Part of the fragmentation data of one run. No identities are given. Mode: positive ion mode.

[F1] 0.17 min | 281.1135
89.060: 31
107.071: 27
193.097: 18
208.887: 18
219.076: 100
231.899: 40
236.878: 26
237.087: 36
241.884: 16
259.894: 29

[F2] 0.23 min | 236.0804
155.070: 28
163.028: 12
169.933: 23
173.081: 9
183.913: 16
201.923: 22
203.938: 21
213.922: 100
231.933: 19
236.080: 32

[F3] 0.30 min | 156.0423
83.061: 3
84.081: 2
93.045: 2
95.061: 5
110.071: 70
111.056: 5
111.075: 4
114.091: 4
130.063: 11
156.042: 100

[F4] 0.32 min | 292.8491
96.922: 40
98.919: 38
112.896: 100
114.895: 67
122.925: 30
124.924: 31
180.906: 18
196.878: 81
218.860: 25
236.870: 23

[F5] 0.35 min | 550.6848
112.896: 100
114.893: 49
122.926: 11
166.951: 9
196.878: 14
201.934: 6
212.852: 21
256.813: 7
276.818: 7
278.815: 6

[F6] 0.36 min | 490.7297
96.922: 6
112.896: 100
114.895: 51
122.925: 10
166.951: 9
196.878: 19
201.937: 6
212.852: 29
222.988: 6
239.920: 7

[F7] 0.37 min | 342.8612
96.922: 19
112.896: 71
114.895: 41
122.925: 29
180.904: 14
196.878: 100
201.933: 16
207.017: 11
212.852: 93
223.946: 10

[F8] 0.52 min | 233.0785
85.029: 56
113.964: 6
130.088: 12
136.048: 5
173.081: 15
193.930: 10
211.941: 10
215.086: 9
217.108: 9
233.078: 100

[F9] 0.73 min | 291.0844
80.050: 77
84.912: 56
84.961: 48
97.030: 31
112.897: 21
222.059: 30
265.060: 52
266.049: 47
268.894: 28
276.029: 100

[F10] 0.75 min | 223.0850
114.093: 15
121.077: 18
124.077: 12
149.071: 100
155.977: 49
156.984: 13
172.952: 20
177.956: 34
200.975: 30
223.087: 20

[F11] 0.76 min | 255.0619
89.060: 70
133.086: 42
148.114: 22
149.071: 48
175.123: 29
192.077: 100
193.082: 22
193.100: 20
209.103: 46
239.149: 52

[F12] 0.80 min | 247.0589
86.097: 1
112.897: 1
114.092: 15
115.095: 11
118.087: 1
158.119: 1
159.121: 4
224.929: 1
247.059: 100

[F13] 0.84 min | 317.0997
112.897: 34
123.093: 21
129.943: 15
151.817: 15
216.125: 20
271.034: 32
289.045: 100
290.047: 22

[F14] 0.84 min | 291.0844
80.051: 91
84.912: 38
84.961: 27
97.030: 35
222.059: 23
266.046: 33
268.895: 24
274.086: 24
276.033: 35
291.084: 100

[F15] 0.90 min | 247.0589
84.961: 2
111.046: 1
112.897: 2
114.092: 42
115.095: 38
116.099: 4
118.088: 4
158.118: 6
159.121: 11
247.059: 100

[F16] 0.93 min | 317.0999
97.030: 95
112.897: 100
144.050: 86
155.072: 99

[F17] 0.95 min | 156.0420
97.008: 36
106.992: 35
110.071: 18
123.092: 8
125.003: 100
126.956: 13
132.979: 15
144.968: 9
149.071: 13
156.042: 64

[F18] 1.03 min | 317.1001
79.931: 54
114.092: 72
198.106: 64
216.125: 71
267.887: 100
269.964: 64
285.873: 87

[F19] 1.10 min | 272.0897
84.961: 15
97.030: 5
114.093: 5
123.092: 100
124.097: 7
156.175: 30
191.041: 5
210.922: 5
219.019: 5
272.090: 30

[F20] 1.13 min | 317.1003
86.980: 58
136.025: 60
163.087: 59
216.125: 100

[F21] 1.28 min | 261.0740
83.050: 9
84.961: 7
111.044: 17
114.092: 21
129.056: 10
149.025: 26
155.070: 100
156.075: 10
173.081: 27
261.074: 46

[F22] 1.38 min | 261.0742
83.050: 12
111.046: 20
114.092: 23
129.056: 9
149.023: 32
155.072: 100
156.075: 11
158.118: 7
173.081: 33
261.074: 31

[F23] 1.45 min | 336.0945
110.896: 54
114.129: 73
130.160: 100
222.221: 56
253.063: 52
271.078: 66
315.068: 67

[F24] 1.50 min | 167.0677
84.960: 100
102.972: 27
116.966: 78
120.981: 17
126.091: 38
139.982: 60
144.963: 15
149.025: 12
149.071: 14
167.070: 20

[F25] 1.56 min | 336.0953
82.918: 60
103.078: 54
214.062: 100
244.102: 62
261.737: 62

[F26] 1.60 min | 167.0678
84.960: 41
102.971: 10
116.966: 32
120.981: 6
126.091: 100
127.076: 11
139.982: 26
144.961: 6
149.071: 7
167.068: 29

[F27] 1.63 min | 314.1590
102.092: 17
106.065: 4
108.068: 4
123.092: 100
123.118: 3
124.095: 8
149.071: 26
166.097: 7
271.160: 4
314.160: 5

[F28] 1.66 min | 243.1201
84.081: 1
86.097: 9
102.092: 2
111.044: 1
114.092: 71
123.117: 1
155.070: 1
158.117: 17
196.932: 1
243.120: 100

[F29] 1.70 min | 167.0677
84.960: 47
102.971: 14
116.968: 32
120.981: 8
123.093: 9
126.091: 100
127.075: 10
139.982: 23
149.071: 10
167.068: 29

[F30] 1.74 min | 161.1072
80.946: 11
98.956: 3
114.971: 4
115.970: 5
116.966: 37
137.987: 9
138.986: 11
139.982: 85
146.083: 3
161.107: 100

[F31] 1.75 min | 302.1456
100.077: 2
154.981: 8
155.071: 4
172.991: 3
226.895: 4
228.068: 51
229.074: 8
230.027: 2
246.084: 13
302.148: 100

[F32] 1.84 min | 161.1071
80.946: 2
115.970: 1
116.966: 8
119.061: 5
134.974: 1
137.987: 2
138.986: 2
139.982: 18
146.084: 3
161.107: 100

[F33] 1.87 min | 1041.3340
279.081: 30
313.056: 39
335.038: 59
423.093: 35
463.086: 100
551.138: 84
573.120: 99
574.125: 27
701.166: 92
702.170: 29

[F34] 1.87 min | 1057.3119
151.036: 13
279.081: 51
311.023: 13
429.109: 21
439.064: 25
461.056: 15
567.111: 24
589.093: 100
590.098: 21
717.156: 16

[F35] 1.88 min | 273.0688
100.991: 7
119.002: 20
123.117: 3
137.012: 11
145.017: 8
163.028: 100
164.031: 6
181.038: 28
187.028: 2
255.054: 5

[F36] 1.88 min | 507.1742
119.002: 2
145.017: 3
163.028: 23
181.038: 6
255.053: 2
273.064: 100
274.067: 14
291.075: 41
292.078: 6
507.174: 3

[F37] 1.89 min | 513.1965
151.034: 20
173.018: 6
173.081: 3
257.050: 14
257.099: 13
258.051: 3
259.075: 5
279.081: 100
280.084: 13
385.097: 3

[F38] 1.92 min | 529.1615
185.012: 5
257.100: 4
295.008: 3
295.055: 100
296.058: 15
297.034: 6
297.062: 5
313.057: 22
314.065: 3
529.156: 16

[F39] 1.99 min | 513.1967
151.036: 19
173.020: 3
253.057: 3
257.050: 18
257.104: 18
258.056: 5
259.080: 3
279.081: 100
280.089: 14
401.989: 3

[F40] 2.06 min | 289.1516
88.077: 3
111.045: 3
114.091: 36
145.074: 100
146.078: 8
158.118: 73
159.123: 9
179.003: 13
189.064: 35
203.085: 3

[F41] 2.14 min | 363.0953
119.002: 6
145.019: 5
163.028: 47
181.041: 13
255.054: 7
273.064: 100
274.068: 14
291.075: 40
292.078: 5
317.090: 16

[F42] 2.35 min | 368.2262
108.081: 9
111.044: 10
151.086: 100
152.090: 29
155.072: 16
173.081: 17
217.107: 55
239.089: 36
260.052: 13
348.131: 10

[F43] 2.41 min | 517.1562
163.028: 1
203.023: 2
229.038: 2
247.048: 2
273.064: 3
301.059: 100
302.062: 15
303.063: 2
319.069: 36
320.073: 5

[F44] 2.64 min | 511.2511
511.180: 4
511.251: 100

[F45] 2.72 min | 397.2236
95.016: 16
103.076: 100
104.079: 5
109.032: 7
121.032: 5
135.047: 8
145.068: 3
147.047: 17
147.101: 13
191.073: 6

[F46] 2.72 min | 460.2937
101.060: 9
103.076: 100
123.092: 38
135.047: 10
147.047: 19
147.103: 33
149.071: 11
179.073: 13
191.073: 13
235.100: 8

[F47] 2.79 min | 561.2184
89.060: 26
107.071: 52
193.061: 6
193.097: 20
219.076: 100
220.079: 14
237.087: 57
238.090: 8
281.113: 45
282.116: 8

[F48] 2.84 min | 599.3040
599.303: 100

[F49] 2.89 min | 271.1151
109.076: 20
123.092: 46
142.086: 15
181.083: 14
191.154: 15
219.080: 22
229.104: 100
262.116: 16

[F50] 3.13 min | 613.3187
613.319: 100

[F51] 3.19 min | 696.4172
89.060: 7
95.016: 17
103.076: 100
117.091: 7
121.032: 6
147.047: 39
147.101: 32
165.058: 7
191.073: 20
235.099: 10

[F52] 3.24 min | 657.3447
657.345: 100

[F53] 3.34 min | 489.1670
145.017: 6
163.028: 25
251.080: 100
252.083: 10
255.053: 8
273.064: 37
291.075: 10
361.116: 34
362.120: 7
489.166: 98

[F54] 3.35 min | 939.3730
163.028: 8
251.080: 58
252.083: 5
255.054: 3
273.064: 20
291.075: 6
361.116: 25
362.120: 4
489.164: 100
490.167: 23

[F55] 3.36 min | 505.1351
179.000: 62
245.047: 21
267.052: 37
271.026: 63
288.029: 48
289.036: 80
315.052: 18
377.089: 100
378.092: 22
505.136: 90

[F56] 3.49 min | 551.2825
282.128: 1
551.282: 100

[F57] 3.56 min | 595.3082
594.314: 1
595.308: 100

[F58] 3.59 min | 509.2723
89.061: 1
103.076: 3
133.088: 1
147.104: 1
509.272: 100

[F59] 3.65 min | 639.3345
638.347: 1
639.334: 100

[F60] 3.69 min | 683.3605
682.357: 1
683.361: 100

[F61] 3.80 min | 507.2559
507.256: 100

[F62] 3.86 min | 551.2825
273.096: 1
551.282: 100

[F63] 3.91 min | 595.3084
130.159: 2
595.308: 100

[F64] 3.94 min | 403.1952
83.050: 9
111.044: 19
115.076: 4
127.075: 5
129.055: 3
155.070: 100
156.073: 10
187.096: 22
359.170: 3
403.193: 17

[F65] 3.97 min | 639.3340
639.334: 100

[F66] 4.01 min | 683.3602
683.360: 100

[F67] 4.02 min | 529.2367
89.060: 16
107.070: 27
111.044: 31
155.070: 46
173.081: 25
187.096: 66
217.107: 61
219.076: 100
281.113: 18
325.139: 20

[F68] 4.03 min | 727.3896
200.237: 3
727.387: 100

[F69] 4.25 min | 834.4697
89.060: 15
111.044: 16
133.086: 9
155.070: 76
173.081: 21
187.096: 100
188.100: 10
217.107: 14
261.133: 27
403.196: 9

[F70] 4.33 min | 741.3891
89.060: 24
111.044: 16
133.086: 10
137.060: 8
155.070: 100
156.073: 9
173.081: 36
217.107: 24
261.133: 11
389.180: 8

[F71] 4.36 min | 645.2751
107.072: 22
111.044: 32
149.071: 86
155.070: 100
173.081: 44
193.097: 57
217.107: 78
219.076: 93
259.108: 40
365.171: 50

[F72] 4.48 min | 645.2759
107.070: 18
111.044: 27
149.071: 57
155.070: 100
173.081: 28
193.097: 46
217.107: 46
219.076: 77
259.107: 21
365.170: 44

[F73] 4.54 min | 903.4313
111.044: 17
149.071: 16
155.070: 100
173.081: 29
193.097: 20
217.107: 36
259.107: 31
261.133: 11
365.170: 17
433.206: 18

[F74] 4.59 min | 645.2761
107.070: 22
111.044: 27
149.071: 65
155.070: 100
173.081: 37
193.097: 51
217.107: 65
219.076: 86
259.107: 30
365.170: 45

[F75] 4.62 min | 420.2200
111.044: 55
155.070: 100
156.073: 59
157.075: 41
173.081: 67
174.084: 46
175.086: 43
217.107: 30
218.110: 32
219.112: 34

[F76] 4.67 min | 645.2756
107.071: 21
111.044: 31
149.071: 70
155.070: 100
173.081: 40
193.097: 52
217.107: 67
219.076: 94
259.107: 35
365.170: 48

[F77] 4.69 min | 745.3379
107.070: 22
111.044: 38
155.070: 83
173.081: 43
187.096: 58
217.107: 100
219.076: 92
261.133: 16
281.113: 23
325.139: 16

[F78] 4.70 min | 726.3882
111.044: 29
143.070: 18
155.070: 100
161.081: 17
173.081: 26
187.096: 65
217.107: 46
261.133: 21
403.196: 20
433.206: 58

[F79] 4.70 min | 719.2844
103.076: 1
155.070: 4
173.081: 2
187.096: 4
217.107: 2
219.076: 3
251.080: 1
261.133: 1
273.069: 1
719.286: 100

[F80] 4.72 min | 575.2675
83.050: 10
111.044: 36
115.076: 17
129.055: 17
143.070: 9
155.070: 100
156.073: 10
161.081: 10
187.096: 72
217.107: 11

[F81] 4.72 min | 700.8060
111.044: 23
155.070: 63
156.073: 21
173.081: 14
187.096: 31
188.100: 12
217.107: 18
360.143: 100
361.149: 13
435.212: 17

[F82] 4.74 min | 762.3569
107.071: 24
111.044: 36
155.070: 87
173.081: 42
187.096: 63
217.107: 99
219.076: 100
261.133: 19
281.113: 34
325.139: 19

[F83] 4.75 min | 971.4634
83.050: 6
111.044: 14
155.070: 100
156.073: 9
173.081: 29
217.107: 39
261.133: 13
389.180: 7
433.206: 23
649.305: 9

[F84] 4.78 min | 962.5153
89.060: 10
111.044: 21
129.055: 9
155.070: 100
156.073: 8
173.081: 24
187.096: 63
217.107: 18
261.133: 18
403.196: 18

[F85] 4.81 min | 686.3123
111.044: 17
155.070: 100
173.081: 41
217.107: 47
219.076: 75
261.133: 21
281.112: 12
389.180: 26
433.206: 13
669.285: 18

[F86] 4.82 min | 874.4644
89.060: 14
111.044: 23
129.055: 11
155.070: 100
156.073: 9
173.081: 37
187.096: 49
217.107: 26
261.133: 20
403.196: 15

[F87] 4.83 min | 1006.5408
89.060: 19
111.044: 21
129.055: 10
133.086: 11
155.070: 100
173.081: 26
187.096: 41
217.107: 20
261.133: 17
403.196: 15

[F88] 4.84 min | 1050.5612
89.060: 20
111.044: 24
133.086: 14
155.070: 100
173.081: 26
187.096: 44
217.107: 20
261.133: 18
403.196: 17
619.294: 10

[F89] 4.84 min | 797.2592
155.070: 12
163.027: 9
251.080: 81
252.083: 7
273.064: 19
317.090: 6
361.116: 100
362.120: 17
471.153: 26
472.157: 6

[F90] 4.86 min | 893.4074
111.044: 21
149.071: 100
155.070: 62
173.081: 25
187.096: 27
193.097: 37
217.107: 52
219.076: 39
259.107: 22
365.170: 31

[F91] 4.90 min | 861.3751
111.044: 24
149.071: 41
155.070: 100
173.081: 28
193.097: 33
217.107: 38
219.076: 45
259.107: 36
365.170: 25
433.206: 15

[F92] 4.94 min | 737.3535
83.050: 7
89.060: 5
111.044: 15
129.055: 6
155.070: 100
156.073: 9
173.081: 31
217.107: 27
261.133: 6
433.206: 5

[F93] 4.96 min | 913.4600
83.050: 7
89.060: 15
111.044: 17
133.086: 6
155.070: 100
156.073: 9
173.081: 35
217.107: 27
261.133: 9
433.206: 6

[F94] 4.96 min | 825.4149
83.050: 7
89.060: 10
111.044: 17
155.070: 100
156.073: 9
173.081: 34
217.107: 27
261.133: 8
389.180: 6
433.206: 6

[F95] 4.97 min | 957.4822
83.050: 8
89.060: 17
111.044: 16
133.086: 8
137.060: 7
155.070: 100
156.073: 8
173.081: 35
217.107: 26
261.133: 10

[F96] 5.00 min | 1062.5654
83.050: 6
89.060: 19
111.044: 18
133.086: 9
137.060: 8
155.070: 100
156.073: 8
173.081: 35
217.107: 25
261.133: 10

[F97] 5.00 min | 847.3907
149.071: 3
155.070: 6
173.083: 2
193.100: 2
200.237: 16
217.107: 2
219.077: 2
500.196: 4
500.697: 2
847.392: 100

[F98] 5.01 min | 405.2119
101.060: 18
111.044: 73
115.075: 20
129.055: 38
129.091: 20
155.070: 91
157.086: 27
187.096: 100
201.112: 82
389.180: 20

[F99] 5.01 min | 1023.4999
111.046: 3
129.056: 1
155.070: 10
156.076: 2
173.083: 2
219.078: 2
375.143: 1
376.141: 3
377.094: 2
1023.497: 100

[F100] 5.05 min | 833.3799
83.050: 10
111.044: 44
129.055: 18
155.070: 100
156.073: 9
173.081: 42
217.107: 34
229.107: 12
433.206: 11
833.377: 27

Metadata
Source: Homo sapiens
Acquired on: Q Exactive
Study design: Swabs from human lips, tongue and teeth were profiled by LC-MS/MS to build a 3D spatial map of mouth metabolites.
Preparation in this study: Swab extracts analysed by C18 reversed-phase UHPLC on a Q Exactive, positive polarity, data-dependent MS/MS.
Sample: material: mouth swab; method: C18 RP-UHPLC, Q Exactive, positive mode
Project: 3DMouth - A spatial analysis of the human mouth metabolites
